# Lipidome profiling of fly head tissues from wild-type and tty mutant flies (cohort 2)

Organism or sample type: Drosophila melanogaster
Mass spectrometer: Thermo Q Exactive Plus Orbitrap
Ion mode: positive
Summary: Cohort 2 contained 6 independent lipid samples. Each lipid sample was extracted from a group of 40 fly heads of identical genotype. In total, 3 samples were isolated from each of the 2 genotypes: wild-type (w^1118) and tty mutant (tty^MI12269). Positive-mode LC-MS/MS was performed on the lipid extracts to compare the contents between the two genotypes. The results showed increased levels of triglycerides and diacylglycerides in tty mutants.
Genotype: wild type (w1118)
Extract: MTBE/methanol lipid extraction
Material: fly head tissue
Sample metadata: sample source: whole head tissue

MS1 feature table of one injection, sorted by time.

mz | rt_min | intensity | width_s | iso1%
675.553 | 15.09 | 3.4e5 | 10 | -
778.656 | 15.09 | 3.1e5 | 10 | -
788.406 | 15.09 | 2.7e5 | 11 | -
685.605 | 15.09 | 2.3e5 | 7 | -
704.530 | 15.09 | 1.5e5 | 5 | -
764.431 | 15.09 | 1.5e5 | 8 | 42
844.372 | 15.09 | 1.1e5 | 7 | -
868.416 | 15.10 | 5.7e5 | 13 | -
725.568 | 15.10 | 4.7e5 | 9 | -
672.604 | 15.10 | 1.9e5 | 10 | -
768.698 | 15.10 | 1.2e5 | 8 | -
736.645 | 15.11 | 2.7e5 | 8 | -
808.702 | 15.11 | 2.4e5 | 11 | -
676.556 | 15.11 | 1.8e5 | 10 | -
778.691 | 15.14 | 8.3e5 | 12 | -
729.542 | 15.14 | 2.7e5 | 9 | 41
726.571 | 15.14 | 2.3e5 | 10 | -
824.486 | 15.14 | 2.0e5 | 9 | -
779.659 | 15.14 | 1.7e5 | 10 | -
925.772 | 15.14 | 1.6e5 | 13 | 54
809.705 | 15.14 | 1.2e5 | 15 | -
795.474 | 15.15 | 5.0e5 | 10 | 42
834.717 | 15.15 | 1.8e5 | 13 | 71
819.530 | 15.16 | 1.0e6 | 11 | 44
779.695 | 15.16 | 5.3e5 | 10 | -
767.695 | 15.16 | 4.5e5 | 18 | -
804.670 | 15.16 | 2.8e5 | 9 | -
805.710 | 15.16 | 2.4e5 | 12 | -
951.788 | 15.16 | 2.1e5 | 9 | -
703.574 | 15.16 | 2.0e5 | 6 | -
652.623 | 15.16 | 1.8e5 | 8 | 39
797.785 | 15.16 | 1.6e5 | 16 | -
861.737 | 15.16 | 1.3e5 | 11 | -
758.629 | 15.16 | 1.3e5 | 12 | -
1099.614 | 15.16 | 1.2e5 | 9 | -
647.458 | 15.19 | 6.7e5 | 10 | 49
702.571 | 15.19 | 6.6e5 | 9 | -
712.645 | 15.19 | 5.7e5 | 4 | 58
798.638 | 15.19 | 1.7e5 | 10 | 74
699.595 | 15.19 | 1.4e5 | 9 | 54
